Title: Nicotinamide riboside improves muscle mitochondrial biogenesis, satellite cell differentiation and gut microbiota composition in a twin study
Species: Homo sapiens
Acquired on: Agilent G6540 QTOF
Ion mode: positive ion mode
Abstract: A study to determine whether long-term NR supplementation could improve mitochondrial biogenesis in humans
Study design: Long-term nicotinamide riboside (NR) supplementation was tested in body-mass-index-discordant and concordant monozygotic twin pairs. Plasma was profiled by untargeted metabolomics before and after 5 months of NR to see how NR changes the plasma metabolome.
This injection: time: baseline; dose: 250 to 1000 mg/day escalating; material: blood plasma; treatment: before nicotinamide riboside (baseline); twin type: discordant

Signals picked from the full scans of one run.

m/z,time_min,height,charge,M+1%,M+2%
354.338,2.47,4.6e2,-,-,-
372.273,2.47,4.1e2,-,-,-
251.156,2.47,3.9e2,-,-,-
199.130,2.48,8.5e2,-,-,-
119.089,2.49,4.5e2,-,-,-
89.060,2.49,4.2e2,-,-,-
364.341,2.50,1.6e3,-,-,-
585.474,2.50,6.3e2,-,-,-
244.191,2.51,1.2e3,-,-,-
243.207,2.51,6.8e2,-,-,-
309.299,2.51,5.4e2,-,-,-
158.117,2.52,6.5e2,-,-,-
283.175,2.52,4.3e2,-,-,-
256.260,2.52,3.8e2,-,-,-
469.393,2.53,8.8e2,-,-,-
266.223,2.53,7.2e2,-,-,-
391.342,2.53,6.9e2,-,-,-
226.178,2.53,5.6e2,-,-,-
288.230,2.53,5.0e2,-,-,-
325.201,2.53,4.2e2,-,-,-
644.493,2.54,7.6e2,-,-,-
340.351,2.54,3.8e2,-,-,-
262.254,2.55,5.9e2,-,-,-
237.231,2.55,4.4e2,-,-,-
408.181,2.55,4.0e2,-,-,-
356.079,2.55,3.9e2,-,-,-
79.989,2.55,3.8e2,-,-,-
347.314,2.56,5.0e2,-,-,-
158.963,2.56,4.9e2,-,-,-
359.123,2.57,8.4e2,-,-,-
114.128,2.57,6.8e2,-,-,-
370.204,2.57,5.1e2,-,-,-
300.041,2.57,4.8e2,-,-,-
212.170,2.57,4.7e2,-,-,-
364.141,2.57,4.6e2,-,-,-
266.172,2.57,4.0e2,-,-,-
122.081,2.58,1.3e3,-,-,-
243.135,2.58,1.0e3,-,-,-
758.569,2.58,8.2e2,-,-,-
312.157,2.58,5.9e2,-,-,-
708.496,2.58,5.1e2,-,-,-
319.284,2.58,4.9e2,-,-,-
181.171,2.58,4.0e2,-,-,-
198.158,2.58,3.9e2,-,-,-
330.097,2.58,3.8e2,-,-,-
302.197,2.59,1.1e3,-,-,-
181.134,2.59,5.5e2,-,-,-
234.096,2.59,5.3e2,-,-,-
156.113,2.59,5.0e2,-,-,-
213.143,2.59,4.7e2,-,-,-
178.091,2.59,4.2e2,-,-,-
190.050,2.60,2.1e3,-,-,-
259.014,2.60,1.3e3,-,-,-
628.500,2.60,6.6e2,1,33,-
386.125,2.60,6.6e2,-,-,-
672.525,2.60,5.4e2,-,-,-
117.138,2.60,4.8e2,-,-,-
746.562,2.60,4.1e2,-,-,-
145.076,2.60,3.8e2,-,-,-
679.511,2.62,4.8e2,-,-,-
289.292,2.62,4.1e2,-,-,-
174.997,2.62,3.9e2,-,-,-
169.134,2.63,4.6e2,-,-,-
665.458,2.63,4.3e2,-,-,-
454.375,2.63,4.2e2,-,-,-
195.147,2.64,6.5e2,-,-,-
226.127,2.64,5.3e2,-,-,-
322.282,2.64,5.1e2,-,-,-
266.107,2.64,5.0e2,-,-,-
137.070,2.64,4.8e2,-,-,-
659.511,2.64,3.9e2,-,-,-
566.569,2.64,3.8e2,-,-,-
231.085,2.65,1.2e3,-,-,-
359.121,2.65,8.1e2,-,-,-
358.091,2.65,6.5e2,-,-,-
227.174,2.66,1.4e3,-,-,-
209.104,2.66,1.2e3,-,-,-
157.133,2.66,6.1e2,-,-,-
211.144,2.66,5.4e2,-,-,-
385.348,2.66,4.6e2,-,-,-
226.183,2.67,5.9e2,-,-,-
210.160,2.67,4.8e2,-,-,-
336.319,2.68,8.1e2,-,-,-
150.127,2.68,5.8e2,-,-,-
208.135,2.68,4.1e2,-,-,-
707.491,2.69,8.7e2,-,-,-
299.138,2.69,7.6e2,-,-,-
322.287,2.69,7.1e2,-,-,-
406.205,2.70,4.1e2,-,-,-
498.403,2.70,3.9e2,-,-,-
152.101,2.70,3.8e2,-,-,-
274.015,2.71,4.9e2,-,-,-
89.060,2.71,4.7e2,-,-,-
257.222,2.72,6.3e2,-,-,-
316.319,2.72,4.2e2,-,-,-
171.148,2.72,3.9e2,-,-,-
660.376,2.73,1.4e3,1,34,-
682.356,2.73,1.4e3,1,52,-
227.154,2.73,7.4e2,-,-,-
174.123,2.73,6.0e2,-,-,-
266.172,2.73,5.4e2,-,-,-
601.471,2.73,4.9e2,-,-,-
454.372,2.73,4.8e2,-,-,-
334.307,2.73,3.8e2,-,-,-
237.233,2.74,5.3e2,-,-,-
222.112,2.74,4.9e2,-,-,-
192.103,2.75,9.3e2,-,-,-
242.222,2.75,6.6e2,-,-,-
289.293,2.76,5.2e2,-,-,-
368.189,2.76,4.3e2,-,-,-
239.150,2.77,9.5e2,-,-,-
234.222,2.77,7.2e2,-,-,-
541.451,2.77,6.4e2,-,-,-
174.999,2.77,5.0e2,-,-,-
162.127,2.77,4.1e2,-,-,-
300.198,2.77,3.8e2,-,-,-
181.169,2.77,3.8e2,-,-,-
318.191,2.78,1.7e3,-,-,-
144.102,2.78,5.6e2,-,-,-
155.117,2.78,4.6e2,-,-,-
364.195,2.78,4.5e2,-,-,-
453.343,2.79,4.4e2,-,-,-
391.286,2.80,8.4e2,-,-,-
381.341,2.80,6.8e2,-,-,-
157.170,2.80,6.5e2,-,-,-
195.185,2.80,6.1e2,-,-,-
195.148,2.80,5.0e2,-,-,-
651.535,2.80,3.9e2,-,-,-
265.117,2.81,5.5e2,-,-,-
173.129,2.82,5.2e2,-,-,-
396.355,2.82,4.8e2,-,-,-
347.315,2.82,4.3e2,-,-,-
223.215,2.82,4.1e2,-,-,-
148.111,2.82,4.0e2,-,-,-
112.112,2.83,1.0e3,-,-,-
625.517,2.83,5.8e2,-,-,-
887.561,2.83,5.7e2,-,-,-
358.093,2.83,5.7e2,-,-,-
300.204,2.83,4.2e2,-,-,-
909.546,2.84,1.7e3,1,66,-
263.110,2.84,1.7e3,-,-,-
276.196,2.84,1.1e3,-,-,-
931.529,2.84,7.2e2,1,55,-
226.179,2.84,7.0e2,-,-,-
164.128,2.84,6.0e2,-,-,-
213.196,2.84,5.6e2,-,-,-
710.207,2.84,5.0e2,-,-,-
214.179,2.84,4.5e2,-,-,-
319.286,2.84,4.2e2,-,-,-
174.126,2.85,4.4e2,-,-,-
181.133,2.86,6.0e2,-,-,-
193.143,2.86,5.4e2,-,-,-
289.293,2.86,4.0e2,-,-,-
484.408,2.86,3.8e2,-,-,-
377.326,2.87,1.4e3,-,-,-
227.175,2.87,1.2e3,-,-,-
237.231,2.87,5.5e2,-,-,-
257.224,2.87,4.7e2,-,-,-
571.460,2.88,9.5e2,-,-,-
472.373,2.88,5.3e2,-,-,-
372.274,2.88,5.2e2,-,-,-
170.129,2.88,5.0e2,-,-,-
319.282,2.88,4.8e2,-,-,-
208.135,2.88,4.0e2,-,-,-
251.184,2.89,5.8e2,-,-,-
180.103,2.90,6.5e2,-,-,-
251.154,2.91,5.1e2,-,-,-
538.538,2.91,4.2e2,-,-,-
167.153,2.91,3.9e2,-,-,-
122.054,2.92,8.8e2,-,-,-
237.233,2.92,6.7e2,-,-,-
200.165,2.92,3.8e2,-,-,-
212.144,2.93,1.2e3,-,-,-
166.087,2.93,1.0e3,-,-,-
243.134,2.93,6.3e2,-,-,-
206.190,2.93,3.8e2,-,-,-
166.085,2.94,1.0e3,-,-,-
266.222,2.94,6.5e2,-,-,-
145.134,2.95,1.9e3,-,-,-
599.504,2.95,1.1e3,-,-,-
168.122,2.95,7.5e2,-,-,-
881.515,2.95,6.6e2,1,45,-
286.139,2.96,1.3e3,-,-,-
391.344,2.96,6.3e2,-,-,-
358.094,2.96,5.8e2,-,-,-
688.521,2.96,5.5e2,-,-,-
193.143,2.96,5.2e2,-,-,-
114.091,2.96,5.0e2,-,-,-
265.117,2.96,4.9e2,-,-,-
283.176,2.96,4.8e2,-,-,-
498.397,2.96,3.8e2,-,-,-
350.326,2.97,2.5e3,-,-,-
272.233,2.97,6.9e2,-,-,-
133.077,2.97,4.0e2,-,-,-
365.345,2.98,4.8e2,-,-,-
629.544,2.98,4.3e2,-,-,-
382.379,2.99,9.6e2,-,-,-
214.181,2.99,7.0e2,-,-,-
386.125,2.99,6.9e2,-,-,-
359.124,2.99,6.6e2,-,-,-
557.443,2.99,6.3e2,-,-,-
440.382,2.99,4.5e2,-,-,-
279.158,2.99,4.3e2,-,-,-
239.148,3.00,8.1e2,-,-,-
409.371,3.00,7.8e2,-,-,-
90.935,3.00,5.3e2,-,-,-
498.402,3.00,4.7e2,-,-,-
111.056,3.00,4.1e2,-,-,-
142.096,3.00,3.9e2,-,-,-
227.170,3.01,1.2e3,-,-,-
497.424,3.01,8.2e2,-,-,-
229.200,3.01,4.8e2,-,-,-
378.329,3.02,5.9e2,-,-,-
601.474,3.02,4.3e2,-,-,-
312.326,3.03,9.8e2,-,-,-
195.149,3.03,5.7e2,-,-,-
428.341,3.03,5.6e2,-,-,-
257.222,3.03,5.3e2,-,-,-
462.322,3.03,5.0e2,-,-,-
272.231,3.03,4.7e2,-,-,-
396.357,3.03,4.0e2,-,-,-
213.146,3.03,3.8e2,-,-,-
266.222,3.04,8.3e2,-,-,-
213.196,3.04,6.8e2,-,-,-
119.089,3.04,6.0e2,-,-,-
289.293,3.04,5.2e2,-,-,-
187.058,3.04,5.0e2,-,-,-
675.677,3.04,4.5e2,-,-,-
224.177,3.04,4.0e2,-,-,-
197.129,3.05,5.1e2,-,-,-
231.171,3.05,4.1e2,-,-,-
158.067,3.06,6.1e2,-,-,-
391.283,3.06,6.0e2,-,-,-
309.297,3.06,4.7e2,-,-,-
226.180,3.07,6.7e2,-,-,-
363.311,3.07,6.1e2,-,-,-
341.171,3.07,5.1e2,-,-,-
229.198,3.07,4.6e2,-,-,-
155.118,3.07,3.8e2,-,-,-
150.113,3.08,1.0e3,-,-,-
319.283,3.08,4.9e2,-,-,-
251.183,3.08,4.3e2,-,-,-
208.170,3.08,4.1e2,-,-,-
129.102,3.09,1.0e3,-,-,-
603.535,3.09,7.7e2,1,53,-
131.161,3.09,5.8e2,-,-,-
351.329,3.09,5.3e2,-,-,-
601.516,3.09,4.1e2,-,-,-
199.132,3.10,5.7e2,-,-,-
688.520,3.10,5.5e2,-,-,-
111.054,3.10,5.3e2,-,-,-
358.094,3.11,6.0e2,-,-,-
322.288,3.12,6.0e2,-,-,-
347.316,3.12,5.8e2,-,-,-
428.383,3.12,5.5e2,-,-,-
125.937,3.12,5.2e2,-,-,-
298.113,3.12,4.9e2,-,-,-
185.164,3.12,4.8e2,-,-,-
213.197,3.12,4.5e2,-,-,-
210.161,3.12,4.5e2,-,-,-
663.454,3.13,2.4e3,-,-,-
132.102,3.13,1.7e3,-,-,-
174.125,3.13,6.1e2,-,-,-
222.113,3.13,5.5e2,-,-,-
496.343,3.13,4.6e2,-,-,-
198.159,3.13,4.1e2,-,-,-
512.416,3.14,2.1e3,-,-,-
86.908,3.14,1.4e3,-,-,-
227.175,3.14,1.0e3,-,-,-
171.148,3.14,6.3e2,-,-,-
615.485,3.14,5.4e2,-,-,-
234.221,3.14,5.3e2,-,-,-
553.295,3.14,4.3e2,-,-,-
440.381,3.14,4.2e2,-,-,-
428.341,3.15,7.6e2,1,45,-
316.322,3.15,6.3e2,-,-,-
282.278,3.15,6.1e2,-,-,-
679.511,3.15,5.1e2,-,-,-
378.321,3.15,4.2e2,-,-,-
540.447,3.17,1.7e3,1,39,-
158.964,3.17,7.5e2,-,-,-
199.128,3.18,6.8e2,-,-,-
337.141,3.18,6.4e2,-,-,-
156.112,3.18,4.1e2,-,-,-
208.134,3.18,3.9e2,-,-,-
364.141,3.18,3.9e2,-,-,-
364.310,3.18,3.8e2,-,-,-
336.315,3.19,1.2e3,1,24,-
381.340,3.19,6.3e2,-,-,-
139.050,3.19,5.4e2,-,-,-
385.351,3.19,4.5e2,-,-,-
251.153,3.19,4.4e2,-,-,-
454.371,3.19,3.9e2,-,-,-
212.145,3.20,1.1e3,-,-,-
223.218,3.20,6.3e2,-,-,-
572.459,3.20,3.9e2,-,-,-
227.172,3.22,8.4e2,-,-,-
226.105,3.22,6.9e2,-,-,-
168.123,3.22,6.4e2,-,-,-
408.333,3.22,5.6e2,-,-,-
153.138,3.22,5.4e2,-,-,-
145.985,3.23,7.3e2,-,-,-
114.055,3.23,6.8e2,-,-,-
162.127,3.23,4.9e2,-,-,-
60.080,3.24,9.8e2,-,-,-
322.284,3.24,6.4e2,-,-,-
125.090,3.24,3.8e2,-,-,-
230.184,3.25,7.5e2,-,-,-
239.150,3.25,7.2e2,-,-,-
112.895,3.25,6.0e2,-,-,-
300.202,3.25,4.8e2,-,-,-
358.836,3.26,1.6e3,-,-,-
274.873,3.26,1.2e3,-,-,-
575.492,3.26,8.1e2,-,-,-
230.188,3.26,7.4e2,-,-,-
193.143,3.26,6.8e2,-,-,-
281.090,3.26,5.0e2,-,-,-
376.297,3.27,9.9e2,-,-,-
701.410,3.27,9.8e2,-,-,-
266.152,3.27,9.2e2,-,-,-
336.311,3.27,7.7e2,-,-,-
612.717,3.27,4.0e2,-,-,-
385.271,3.28,1.1e3,-,-,-
189.053,3.28,9.3e2,-,-,-
422.304,3.28,7.9e2,-,-,-
946.561,3.28,7.2e2,-,-,-
290.283,3.28,5.1e2,-,-,-
628.690,3.29,2.1e3,-,-,-
183.006,3.29,9.2e2,-,-,-
1088.478,3.29,5.2e2,-,-,-
326.039,3.29,5.2e2,-,-,-
459.776,3.29,4.5e2,-,-,-
1130.457,3.30,2.1e3,1,47,-
1300.380,3.30,2.0e3,-,-,-
1214.420,3.30,1.7e3,1,58,-
371.256,3.30,1.7e3,1,27,-
1382.341,3.30,1.5e3,1,50,-
1090.475,3.30,8.3e2,1,74,59
1174.436,3.30,8.3e2,1,75,40
1550.265,3.30,8.2e2,1,65,-
1089.477,3.30,7.5e2,-,-,-
635.415,3.30,6.4e2,-,-,-
1509.282,3.30,6.0e2,-,-,-
1556.262,3.30,3.8e2,-,-,-
1216.418,3.31,2.5e3,1,37,50
1132.458,3.31,2.5e3,1,39,56
1384.341,3.31,1.9e3,1,43,55
1468.304,3.31,1.6e3,1,45,62
156.042,3.31,1.6e3,-,-,-
1552.263,3.31,1.5e3,1,44,58
1298.383,3.31,1.4e3,1,56,-
714.652,3.31,9.4e2,-,-,-
798.610,3.31,8.5e2,-,-,-
357.239,3.31,7.9e2,-,-,-
922.557,3.31,7.5e2,-,-,-
838.593,3.31,4.2e2,-,-,-
1428.321,3.31,4.1e2,-,-,-
430.298,3.31,4.1e2,-,-,-
461.306,3.31,3.9e2,-,-,-
415.282,3.32,2.4e3,1,22,13
712.652,3.32,2.3e3,-,-,-
374.808,3.32,2.2e3,-,-,-
1302.377,3.32,1.3e3,1,35,40
966.535,3.32,1.0e3,-,-,-
1594.240,3.32,5.7e2,-,-,-
1341.360,3.32,5.6e2,-,-,-
1343.354,3.32,5.4e2,1,107,-
1511.282,3.32,5.3e2,1,84,-
1596.229,3.32,4.7e2,-,-,-
1256.404,3.32,4.4e2,-,-,-
1172.442,3.32,4.1e2,-,-,-
1340.353,3.32,3.8e2,-,-,-
445.292,3.33,1.3e3,-,-,-
1466.302,3.33,1.1e3,1,61,-
1005.518,3.33,8.8e2,1,90,50
1173.437,3.33,7.6e2,-,-,-
460.309,3.33,6.3e2,-,-,-
1173.939,3.33,5.3e2,-,-,-
1555.263,3.33,3.8e2,-,-,-
1049.001,3.33,3.8e2,-,-,-
503.333,3.34,1.9e3,1,30,-
429.298,3.34,1.4e3,-,-,-
963.536,3.34,1.3e3,-,-,-
517.349,3.34,1.0e3,1,30,-
533.344,3.34,9.4e2,-,-,-
546.728,3.34,8.1e2,-,-,-
965.533,3.34,7.1e2,-,-,-
294.844,3.34,7.0e2,-,-,-
561.375,3.34,5.9e2,-,-,-
1136.452,3.34,4.7e2,-,-,-
1220.412,3.34,3.8e2,-,-,-
1388.338,3.34,3.8e2,-,-,-
473.323,3.35,1.3e3,1,29,-
401.266,3.35,1.1e3,1,28,-
591.386,3.35,9.8e2,-,-,-
489.318,3.35,9.7e2,1,49,-
1301.380,3.35,8.8e2,-,-,-
1426.319,3.35,7.9e2,1,74,-
1257.399,3.35,6.7e2,1,112,-
921.547,3.35,6.1e2,-,-,-
